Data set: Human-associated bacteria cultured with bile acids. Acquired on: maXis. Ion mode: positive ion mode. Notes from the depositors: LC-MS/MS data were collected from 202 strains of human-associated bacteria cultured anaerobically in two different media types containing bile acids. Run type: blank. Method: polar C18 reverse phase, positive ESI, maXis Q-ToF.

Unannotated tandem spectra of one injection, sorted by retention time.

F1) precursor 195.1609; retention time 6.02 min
       m/z  rel. int.
=====================
  183.0161         49
  139.0928        306
  135.0270        999
  124.0960         86
  124.0736        131
  119.0700        113
  108.0333         86
  107.0320        747
   77.0190        150

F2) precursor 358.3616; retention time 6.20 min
       m/z  rel. int.
=====================
  358.3656        999
  324.2270        112
  297.2573         89
  290.0331         84
  237.1243         96
  219.1913         99
  184.8744        162
  179.0528        117
  133.0522         94
  123.0359        124
  115.0404        183
  113.0241        124
  106.0699        208
  102.0724         91
   99.0984         91
   95.0687         94
   88.9868        157
   76.9843         96

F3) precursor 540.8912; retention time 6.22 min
       m/z  rel. int.
=====================
  538.3957         83
  440.0971         88
  336.9143         65
  283.2656         70
  233.0690        138
  215.1161         98
  200.9401        999
  198.8947         53
  179.0371        103
  173.1175         68
  158.9396         50
  128.9362        296

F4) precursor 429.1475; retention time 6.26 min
       m/z  rel. int.
=====================
  429.1518         67
  427.2853         91
  391.2036         54
  387.1335         83
  349.9882         76
  345.2057         89
  333.0659        124
  324.2994        102
  318.0300         74
  256.9398         44
  246.8513         54
  226.9425        320
  191.9337        122
  167.0408         67
  158.9472        165
   90.9580        999

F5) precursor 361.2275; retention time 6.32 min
       m/z  rel. int.
=====================
  361.2278        999
  359.3513         65
  358.3626         43
  327.2235         45
  323.2338         39
  273.2191         51
  233.9590         46
  230.9450         53
  226.9413         49
  187.0593         97
  159.9570         45
  158.9450         96
  120.9688         64
  112.9405         51
   97.0303         50
   90.9583        265
   88.0562         49
   82.9907         54

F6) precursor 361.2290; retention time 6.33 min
       m/z  rel. int.
=====================
  361.2301        999
  344.2946         26
  318.1737         20
  301.1698         15
  266.0177         17
  249.1011         63
  235.0783         27
  226.8609         14
  184.8753         26
  158.9457         28
  120.9802         26
   90.9565        222
   81.0502         21
   79.9632         28

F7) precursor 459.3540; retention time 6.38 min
       m/z  rel. int.
=====================
  459.3552        999
  457.2282        101
  412.9772         35
  399.2943        126
  391.2432         59
  323.8538         91
  255.1131         52
  240.8422         37
  237.1382         58
  213.9826         91
  208.0941         73
  201.1895         66
  184.8779         84
  171.0016         82
  167.0265         54
  128.9372        150
  111.0277         40

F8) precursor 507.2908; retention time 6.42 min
       m/z  rel. int.
=====================
  507.2919        999
  505.3184         97
  505.2724         84
  504.3413        101
  468.1852         97
  399.0620         84
  368.8816         97
  359.1996         92
  261.2018         80
  259.1127         88
  236.1569         77
  185.8797        107
  184.8766        165
  171.0518         75
  144.9091         90
  128.9416         99
   95.0647         75
   90.9568        178

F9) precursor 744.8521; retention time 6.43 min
       m/z  rel. int.
=====================
  611.0249         85
  472.9113        133
  430.9163        151
  378.8411         85
  336.9243        175
  335.1751         92
  275.8749         88
  272.8812        111
  268.9393        161
  253.0644        102
  237.1002         95
  226.9486        114
  201.9447         80
  200.9390        999
  195.0443         97
  175.1026        107
  168.0533        123
  159.0945        140

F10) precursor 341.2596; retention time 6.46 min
       m/z  rel. int.
=====================
  341.2602        999
  285.1009         45
  272.0769         65
  268.2868         71
  246.9855         73
  161.1193         87
  135.9893         97
  121.0833        127
  112.0997         67
  109.0842         63
  105.0101         79
   95.0637         89
   81.0498         65

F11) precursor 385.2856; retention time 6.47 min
       m/z  rel. int.
=====================
  385.2872        999
  383.2699         41
  383.2056         51
  382.3954         41
  370.1501         68
  319.0517         76
  300.0541        163
  299.0493        122
  287.1793         47
  250.1669         54
  225.0347        124
  223.0534        356
  215.0601         62
  184.8755         76
  166.9160        109
  101.0396        101

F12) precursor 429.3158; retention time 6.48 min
       m/z  rel. int.
=====================
  429.3129        999
  427.4326         37
  427.2991         81
  427.2479         20
  426.3581         36
  354.8509         24
  336.0933         33
  324.3180         35
  244.9090         44
  226.9400        108
  184.0348         30
  158.9475        244
  156.9695         24
  155.9860         24
  147.0672         26
  119.0698         27
  107.0658         35
   90.9581        334
